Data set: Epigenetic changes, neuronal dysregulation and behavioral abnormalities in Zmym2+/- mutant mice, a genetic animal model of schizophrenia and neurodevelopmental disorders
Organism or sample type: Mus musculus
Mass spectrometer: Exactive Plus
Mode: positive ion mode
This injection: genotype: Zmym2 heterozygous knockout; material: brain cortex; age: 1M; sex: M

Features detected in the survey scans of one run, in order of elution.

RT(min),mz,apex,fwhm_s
5.37,344.316,2.2e5,3
5.37,327.289,2.2e5,1
5.37,568.355,2.0e5,5
5.37,596.488,1.8e5,3
5.37,450.321,1.7e5,8
5.37,423.346,1.1e5,2
5.38,355.320,5.2e5,4
5.38,523.221,2.2e5,4
5.38,395.277,1.9e5,3
5.38,470.383,1.5e5,1
5.38,672.525,1.5e5,3
5.38,371.327,1.3e5,2
5.38,540.426,1.2e5,6
5.38,427.341,1.2e5,3
5.38,379.262,1.2e5,6
5.38,341.305,4.3e5,4
5.38,323.294,1.6e5,2
5.38,467.373,1.4e5,2
5.38,486.378,1.1e5,2
5.39,363.287,2.8e5,3
5.39,463.339,1.7e5,2
5.39,279.159,1.0e5,2
5.39,286.310,1.0e5,17
5.39,293.174,8.8e4,2
5.39,355.283,2.6e5,3
5.39,590.426,9.9e4,8
5.39,239.243,9.0e4,3
5.39,226.216,8.1e4,4
5.39,383.315,2.8e5,3
5.39,432.226,2.3e5,5
5.39,584.472,2.3e5,3
5.39,365.305,1.5e5,3
5.39,468.405,9.0e4,8
5.40,397.331,6.7e5,5
5.40,628.499,1.5e5,3
5.40,476.358,1.1e5,4
5.40,325.310,8.8e4,3
5.40,414.358,2.2e5,7
5.40,361.310,1.4e5,3
5.40,710.558,1.0e5,2
5.40,453.397,9.6e4,3
5.40,526.411,8.2e4,8
5.40,505.350,8.1e4,2
5.41,496.421,2.7e5,3
5.41,540.446,2.7e5,4
5.41,429.376,1.3e5,4
5.41,353.341,9.4e4,3
5.41,709.561,8.6e4,2
5.41,668.509,8.4e4,6
5.41,303.289,3.3e5,4
5.41,373.211,2.1e5,3
5.41,320.316,1.5e5,3
5.41,400.342,1.3e5,4
5.41,458.189,1.0e5,2
5.41,391.342,1.0e5,3
5.41,367.194,9.5e4,3
5.42,419.314,3.6e5,6
5.42,452.394,3.6e5,4
5.42,379.321,2.9e5,4
5.42,329.247,1.9e5,3
5.42,405.298,1.6e5,4
5.42,361.293,9.6e4,2
5.42,428.373,3.2e5,7
5.42,364.342,3.2e5,3
5.42,408.368,3.1e5,3
5.42,347.315,1.8e5,4
5.42,467.279,7.2e4,3
5.43,360.290,2.7e5,4
5.43,272.258,8.3e4,11
5.43,464.314,4.3e5,3
5.43,314.305,2.2e5,3
5.43,395.352,8.8e4,5
5.43,353.231,7.1e4,4
5.44,358.368,3.5e5,36
5.44,343.284,1.5e5,5
5.44,673.470,7.9e4,2
5.44,325.273,7.8e4,6
5.44,428.172,1.7e5,3
5.44,679.488,1.4e5,3
5.44,508.376,1.3e5,3
5.44,675.434,9.7e4,2
5.44,417.336,8.2e4,5
5.45,427.389,5.7e5,3
5.45,434.189,2.2e5,3
5.45,336.289,2.1e5,3
5.45,343.204,1.9e5,3
5.45,270.279,1.3e5,3
5.45,449.372,1.0e5,3
5.45,461.360,9.8e4,9
5.45,669.416,9.7e4,2
5.45,305.247,6.4e5,3
5.45,417.198,1.7e5,3
5.45,411.182,1.7e5,3
5.45,255.232,1.2e5,34
5.45,370.294,1.0e5,30
5.45,624.483,8.5e4,4
5.45,361.167,8.1e4,2
5.46,349.211,7.2e5,3
5.46,343.194,4.5e5,3
5.46,425.198,1.1e5,3
5.46,356.324,9.9e4,4
5.46,519.166,8.5e4,3
5.46,653.451,7.6e4,2
5.46,287.237,7.5e4,3
5.46,485.186,7.3e4,4
5.46,421.336,1.3e5,33
5.46,513.150,8.2e4,4
5.47,393.336,1.5e5,4
5.48,422.362,7.9e4,5
5.49,405.336,7.9e4,6
5.50,715.512,4.2e5,5
5.50,337.271,1.8e5,7
5.50,402.213,8.0e4,4
5.50,387.326,7.5e4,6
5.50,265.143,1.1e5,7
5.50,352.321,8.4e4,5
5.51,421.306,3.9e5,6
5.51,247.133,2.6e5,6
5.51,598.317,2.2e5,6
5.51,401.209,3.3e5,6
5.51,716.515,2.2e5,4
5.51,429.298,7.1e4,4
5.52,631.331,1.6e5,3
5.52,608.392,8.4e4,3
5.54,300.290,2.9e5,4
5.54,526.288,2.4e5,3
5.54,504.306,4.6e5,3
5.54,283.263,2.5e5,6
5.54,611.266,1.0e5,3
5.55,385.331,1.7e5,4
5.55,622.408,1.3e5,4
5.55,265.253,1.5e5,8
5.55,374.327,5.6e5,6
5.55,388.342,2.1e5,10
5.55,350.303,1.9e5,3
5.55,508.340,8.5e4,3
5.56,328.321,5.4e5,3
5.56,339.289,3.0e5,6
5.56,357.300,6.6e5,8
5.57,375.330,1.4e5,6
5.58,395.256,1.7e5,5
5.58,323.256,1.6e5,3
5.58,518.369,8.1e4,4
5.59,425.214,2.4e5,29
5.59,378.358,8.7e4,5
5.60,361.331,1.5e5,5
5.60,424.282,1.3e5,3
5.60,395.277,9.0e4,6
5.60,231.211,7.9e4,3
5.60,228.196,6.1e5,3
5.60,242.212,1.8e5,4
5.61,348.290,2.5e5,3
5.61,444.381,1.3e5,3
5.61,417.369,3.3e5,3
5.62,234.950,8.5e4,12
5.63,697.560,2.3e5,3
5.63,249.185,2.1e5,7
5.63,253.252,9.2e4,3
5.63,580.364,6.2e5,3
5.63,383.256,4.6e5,3
5.63,284.295,3.4e5,4
5.63,376.342,3.2e5,3
5.63,356.279,2.1e5,4
5.63,711.575,1.8e5,3
5.63,384.347,1.1e5,4
5.64,343.284,2.1e5,5
5.64,491.294,1.2e5,3
5.65,496.249,1.2e5,3
5.66,436.355,9.4e4,3
5.67,365.267,1.2e5,6
5.67,504.390,9.6e4,5
5.68,550.387,4.4e5,4
5.68,572.369,7.2e4,3
5.68,386.363,1.4e5,3
5.68,509.345,1.1e5,3
5.68,393.299,1.0e5,4
5.68,327.221,9.6e4,3
5.69,377.302,2.5e5,3
5.69,295.195,1.7e5,3
5.69,363.182,1.7e5,3
5.69,301.211,1.6e5,2
5.69,380.172,9.9e4,3
5.69,337.310,9.3e4,3
5.69,445.185,9.1e4,3
5.69,561.413,8.2e4,4
5.69,355.321,2.9e5,4
5.69,369.336,2.9e5,4
5.69,355.216,1.5e5,3
5.69,463.340,1.3e5,7
5.69,377.197,9.6e4,3
5.69,551.434,8.5e4,3
5.69,329.245,8.5e4,2
5.69,547.398,7.9e4,7
5.69,369.199,7.4e4,3
5.70,642.515,7.6e4,3
5.70,428.373,2.2e5,5
5.70,414.358,1.6e5,5
5.71,411.347,5.4e5,4
5.71,450.157,1.9e5,27
5.71,598.490,8.8e4,3
5.71,433.329,3.5e5,4
5.71,393.336,1.9e5,4
5.71,324.290,1.5e5,3
5.71,375.326,9.5e4,4
5.71,531.402,7.1e4,7
5.72,442.389,3.0e5,5
5.72,350.303,2.2e5,3
5.72,404.301,7.7e4,3
5.72,328.321,6.4e5,3
5.72,401.342,1.5e5,4
5.73,354.337,1.3e5,4
5.73,554.463,1.1e5,3
5.74,466.411,1.7e5,3
5.74,510.437,1.5e5,4
5.74,552.370,1.4e5,6
5.74,399.251,4.5e5,6
5.74,242.212,1.6e5,3
5.74,444.381,1.6e5,3
5.75,228.196,6.2e5,4
5.75,378.358,1.9e5,4
5.75,422.384,1.6e5,4
5.75,361.331,9.6e4,4
5.75,226.180,9.4e4,4
5.75,417.369,4.8e5,3
5.75,317.305,2.6e5,3
5.75,244.191,2.0e5,3
5.75,334.332,1.2e5,4
5.75,353.245,8.4e4,4
5.76,348.290,1.4e5,3
5.76,424.282,1.2e5,3
5.76,250.178,1.0e5,3
5.76,413.266,1.3e5,28
5.77,252.045,2.4e5,28
5.77,315.337,1.7e5,3
5.77,384.347,1.1e5,5
5.77,497.377,7.2e4,3
5.78,306.277,7.1e5,3
5.78,519.359,2.2e5,3
5.79,406.329,1.2e5,3
5.79,338.342,1.3e5,5
5.80,492.324,1.4e5,3
5.80,334.310,9.4e4,8
5.80,315.289,1.7e5,8
5.80,297.082,1.7e5,4
5.80,475.297,1.1e5,3
5.80,550.354,1.5e5,8
5.80,404.159,7.9e4,3
5.81,302.938,8.3e4,13
5.81,240.268,8.0e4,4
5.82,455.335,8.8e4,4
5.82,407.313,8.2e4,10
5.84,385.331,1.7e5,5
5.84,508.413,7.9e4,3
5.85,739.606,3.0e5,3
5.85,388.342,2.6e5,4
5.85,390.358,2.5e5,3
5.85,393.298,1.8e5,5
5.85,711.576,1.1e5,4
5.85,456.441,1.0e5,3
5.86,399.347,1.4e5,4
5.86,565.365,8.7e4,4
5.87,434.169,2.0e5,5
5.87,518.405,1.3e5,4
5.87,523.361,7.8e4,5
5.87,321.210,1.5e5,3
5.87,389.197,9.3e4,4
5.87,395.214,9.1e4,3
5.88,327.227,2.0e5,3
5.88,374.305,1.0e5,3
5.89,451.378,8.0e4,4
5.89,494.173,2.2e5,3
5.90,339.287,7.0e5,2
5.90,445.120,1.8e5,3
5.90,488.311,1.0e5,3
5.90,552.369,1.2e5,2
5.92,365.302,3.4e5,3
5.92,371.101,3.2e5,3
5.92,711.574,2.5e5,2
5.92,743.543,8.0e4,1
5.92,556.458,1.5e5,7
5.92,358.331,1.4e5,2
5.92,537.149,7.9e4,2
5.92,510.392,7.1e4,3
5.93,460.257,2.7e5,2
5.93,534.261,1.6e5,2
5.93,582.473,1.3e5,34
5.93,624.519,1.2e5,5
5.93,668.545,9.8e4,1
5.93,682.523,9.0e4,1
5.93,251.047,8.9e4,2
5.93,421.367,8.2e4,7
5.93,493.311,3.1e5,7
5.93,244.263,2.9e5,204
5.93,610.504,1.4e5,4
5.93,379.319,1.3e5,2
5.93,407.352,1.3e5,1
5.94,824.583,4.0e5,5
5.94,458.419,2.4e5,2
5.94,551.252,2.4e5,2
5.94,517.272,2.2e5,2
5.94,298.310,1.6e5,5
5.95,402.338,6.0e5,4
5.95,626.497,2.3e5,3
5.95,444.271,2.0e5,3
5.95,509.419,1.8e5,1
5.95,801.575,6.7e5,3
5.95,769.572,5.0e5,4
5.95,399.268,4.8e5,4
5.95,570.472,3.6e5,3
5.95,748.594,3.0e5,5
5.95,746.593,2.6e5,2
5.95,483.404,2.5e5,5
5.95,317.305,2.3e5,4
5.96,404.235,2.1e5,5
5.96,456.403,2.0e5,3
5.96,815.591,3.7e5,2
5.96,818.565,7.1e5,3
5.96,747.591,6.7e5,5
5.96,467.278,4.5e5,6
5.96,807.592,3.4e5,4
5.96,540.462,2.7e5,7
5.96,525.271,2.7e5,6
5.96,357.301,2.5e5,2
5.96,327.290,1.8e5,3
5.97,511.255,3.3e5,6
5.97,526.447,3.2e5,10
5.97,802.579,3.2e5,4
5.97,404.373,2.7e5,4
5.97,358.368,2.4e5,53
5.97,343.296,2.3e5,6
5.97,512.431,3.6e5,6
5.97,416.353,2.6e5,5
5.98,460.257,2.9e5,3
5.98,610.503,1.8e5,2
5.98,463.300,1.7e5,2
5.98,246.206,1.6e5,3
5.99,450.287,3.8e5,6
5.99,495.404,2.0e5,3
5.99,517.272,1.9e5,3
5.99,654.529,1.7e5,3
5.99,486.416,2.5e5,2
5.99,414.321,1.6e5,5
5.99,439.256,1.3e5,3
5.99,554.441,1.2e5,2
6.00,596.488,1.4e5,2
6.00,343.212,1.2e5,2
6.00,385.331,2.7e5,5
6.00,593.259,2.4e5,1
6.01,369.336,2.6e5,3
6.01,551.252,2.1e5,5
6.01,407.313,2.0e5,5
6.01,556.457,1.9e5,3
6.01,391.318,1.4e5,2
6.01,397.331,1.4e5,2
6.01,256.263,1.6e5,7
6.01,479.295,1.5e5,1
6.01,668.546,1.2e5,2
6.01,414.357,9.0e4,10
6.01,427.342,7.8e4,2
6.01,596.385,1.8e5,8
6.01,343.285,1.2e5,2
6.01,297.278,1.1e5,2
6.01,397.257,1.0e5,3
6.02,442.388,2.4e5,6
6.02,491.371,1.5e5,3
6.02,428.373,1.4e5,5
6.02,365.303,1.2e5,3
6.02,836.543,1.1e5,3
6.02,400.341,9.2e4,4
6.02,393.297,8.6e4,2
6.02,743.615,8.5e4,3
6.02,351.326,8.2e4,2
6.02,448.348,7.0e4,3
6.02,425.362,5.5e5,4
6.02,386.398,7.9e4,3
6.02,316.285,7.9e4,8
6.03,571.476,7.7e4,3
6.03,682.525,7.4e4,4
6.03,286.310,7.1e4,37
6.03,314.277,1.1e5,4
6.04,456.404,2.8e5,5
6.04,407.352,2.3e5,4
6.04,426.365,1.9e5,3
6.04,400.378,9.4e4,8
6.04,527.450,8.1e4,7
6.04,447.344,2.4e5,4
6.04,458.348,1.3e5,86
6.04,596.233,7.5e4,2
6.05,401.341,5.8e5,3
6.05,711.574,2.1e5,7
6.05,568.457,1.1e5,25
6.05,389.341,1.0e5,4
6.05,302.305,9.9e4,84
6.05,421.335,9.8e4,6
6.05,781.632,1.8e5,3
6.05,457.407,8.9e4,3
6.05,430.352,7.2e4,3
6.06,402.344,1.6e5,3
6.06,423.323,1.2e5,3
6.09,436.400,8.1e4,3
